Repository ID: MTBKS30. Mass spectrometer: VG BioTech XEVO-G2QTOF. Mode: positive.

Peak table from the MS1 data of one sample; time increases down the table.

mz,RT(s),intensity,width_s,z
199.987,414,1.2e2,3,-
441.298,415,4.4e2,2,-
469.255,415,1.8e2,2,1
449.107,415,1.6e2,3,-
188.956,415,1.5e2,4,-
618.319,415,1.4e2,1,-
135.116,415,1.2e2,1,-
532.331,415,1.6e2,2,-
689.336,415,1.5e2,2,-
102.033,415,1.4e2,2,-
147.116,415,1.2e2,2,-
649.201,415,1.1e2,4,-
153.127,415,1.8e2,9,-
690.352,415,1.4e2,3,-
672.358,415,1.2e2,3,-
405.283,415,2.4e2,2,-
211.171,415,2.1e2,5,-
149.132,415,1.3e2,2,-
89.505,415,1.3e2,2,-
91.500,415,1.1e2,3,-
408.311,416,1.1e2,2,-
148.059,416,2.0e2,7,-
181.120,416,3.7e2,3,-
175.146,416,1.4e2,2,-
184.985,416,3.6e2,7,-
163.043,416,3.0e2,1,-
142.121,416,2.4e2,9,-
199.131,416,1.8e2,4,-
251.141,416,1.8e2,2,-
533.218,416,1.7e2,1,-
113.017,416,1.6e2,3,-
442.313,416,1.4e2,2,-
190.958,417,1.2e2,2,-
301.282,417,1.2e2,2,-
441.303,417,2.4e2,2,-
90.509,417,1.2e2,2,-
165.124,417,1.3e2,3,-
171.151,417,1.2e2,1,-
343.228,417,1.1e2,2,-
171.993,417,1.5e2,2,-
293.212,417,1.4e2,3,-
156.987,417,1.1e2,2,-
111.519,418,1.9e2,2,-
171.136,418,1.2e2,2,-
439.249,418,1.2e2,4,-
130.049,418,2.1e2,8,-
158.003,418,1.9e2,1,-
158.154,418,4.9e2,3,-
112.518,418,1.8e2,3,-
509.179,419,2.5e2,2,-
90.505,419,2.3e2,1,-
184.987,419,3.0e2,2,-
102.033,419,2.2e2,3,-
91.503,419,1.5e2,6,-
367.188,419,1.1e2,5,-
224.164,419,1.4e2,1,-
171.148,419,1.3e2,1,-
99.079,419,1.2e2,2,-
147.118,420,1.5e2,3,-
449.111,420,1.3e2,3,-
228.202,420,1.2e2,2,-
153.129,420,1.6e2,2,-
158.001,420,1.9e2,2,-
251.138,420,1.8e2,2,-
183.139,420,1.7e2,7,-
185.155,420,1.1e2,3,-
199.169,420,2.3e2,3,-
113.017,420,1.8e2,2,-
182.982,420,1.1e2,7,-
148.061,421,1.6e2,4,-
186.981,421,1.6e2,6,-
147.930,421,1.6e2,4,-
295.232,421,1.4e2,4,-
113.061,421,2.0e2,2,-
618.264,421,1.8e2,3,-
113.015,421,1.6e2,2,-
167.144,423,1.4e2,5,-
163.039,423,3.2e2,6,-
586.270,423,1.2e2,2,-
135.116,423,1.2e2,3,-
223.992,423,1.5e2,2,-
188.956,424,1.7e2,5,-
139.986,424,1.4e2,2,-
224.166,424,1.3e2,3,-
158.965,424,2.7e2,2,-
185.152,424,1.4e2,5,-
94.044,424,1.4e2,3,-
493.187,424,1.2e2,2,-
649.225,424,1.1e2,2,-
211.169,424,1.1e2,4,-
130.968,424,3.0e2,1,-
111.521,424,2.7e2,6,-
295.227,424,2.2e2,1,-
148.059,424,1.6e2,3,-
186.983,424,1.4e2,1,-
91.503,424,1.1e2,1,-
449.108,425,2.0e2,2,-
158.959,425,3.5e2,3,-
113.018,425,1.5e2,1,-
355.105,425,1.2e2,6,-
139.989,425,2.8e2,1,-
251.195,425,1.3e2,2,-
149.929,425,1.1e2,2,-
147.929,425,1.9e2,2,-
413.295,425,1.8e2,2,-
182.961,425,1.2e2,3,-
186.957,426,2.0e2,7,-
413.309,426,1.9e2,3,-
89.508,426,1.1e2,1,-
142.123,426,3.6e2,2,-
648.215,426,3.3e2,3,-
214.087,426,2.6e2,3,-
158.004,426,1.5e2,3,-
251.140,426,1.4e2,4,-
113.059,426,1.4e2,3,-
188.960,426,1.2e2,5,-
527.186,426,1.1e2,1,-
483.200,426,1.1e2,3,-
153.129,426,1.5e2,3,-
199.172,426,1.3e2,2,-
293.215,426,1.3e2,1,-
185.156,426,1.5e2,5,-
147.116,426,1.2e2,2,-
90.504,426,2.4e2,2,-
295.223,426,2.0e2,2,-
171.152,426,1.7e2,6,-
281.080,426,1.1e2,4,-
167.141,427,1.9e2,4,-
449.101,427,1.1e2,3,-
237.182,427,1.1e2,3,-
183.134,427,1.4e2,3,-
483.210,427,1.4e2,2,-
91.505,427,1.4e2,3,-
171.135,427,1.2e2,3,-
141.981,428,1.4e2,4,-
165.126,428,1.2e2,2,-
158.002,428,1.2e2,1,-
483.193,428,1.2e2,2,-
148.061,428,1.8e2,1,-
541.208,429,4.0e2,3,-
142.126,429,1.4e2,2,-
483.200,429,1.2e2,2,-
255.165,429,1.5e2,1,-
199.164,429,1.4e2,1,-
632.209,429,1.3e2,2,-
433.335,429,2.3e2,3,-
113.017,429,1.8e2,7,-
186.955,429,2.0e2,6,-
163.041,429,1.7e2,4,-
197.152,429,1.2e2,5,-
171.146,430,1.5e2,5,-
149.133,430,1.2e2,2,-
165.985,430,1.2e2,1,-
148.066,430,1.1e2,3,-
293.209,430,1.3e2,4,-
253.215,430,1.6e2,3,-
171.992,430,1.2e2,4,-
648.234,430,1.2e2,2,-
509.182,430,1.3e2,3,-
158.958,431,4.1e2,2,-
224.169,431,2.2e2,1,-
163.036,431,2.0e2,1,-
449.109,431,1.5e2,1,-
154.993,431,1.2e2,4,-
223.988,431,1.7e2,5,-
89.505,431,1.1e2,5,-
110.019,432,3.7e2,3,-
130.049,432,2.3e2,6,-
149.932,432,1.3e2,4,-
102.036,432,1.3e2,4,-
141.983,433,1.1e2,5,-
90.507,434,2.5e2,1,-
253.218,434,1.7e2,3,-
167.146,434,1.6e2,5,-
112.518,434,1.2e2,3,-
130.966,434,1.8e2,4,-
158.004,434,1.5e2,4,-
91.501,434,1.2e2,3,-
148.059,434,2.4e2,3,-
169.975,434,1.6e2,3,-
186.959,434,1.5e2,5,-
94.046,435,1.9e2,2,-
91.504,435,1.7e2,4,-
171.150,435,1.4e2,4,-
171.141,435,2.4e2,4,-
223.992,435,1.7e2,2,-
130.963,436,1.6e2,1,-
188.956,436,1.3e2,3,-
156.993,436,1.2e2,3,-
149.929,436,2.1e2,3,-
185.152,436,2.0e2,5,-
295.227,436,1.7e2,2,-
186.983,437,1.6e2,6,-
148.062,437,1.9e2,5,-
204.138,437,1.8e2,5,-
648.204,437,2.0e2,3,-
89.505,437,1.2e2,1,-
184.171,438,2.9e2,2,-
199.174,438,2.0e2,1,-
188.960,438,2.0e2,1,-
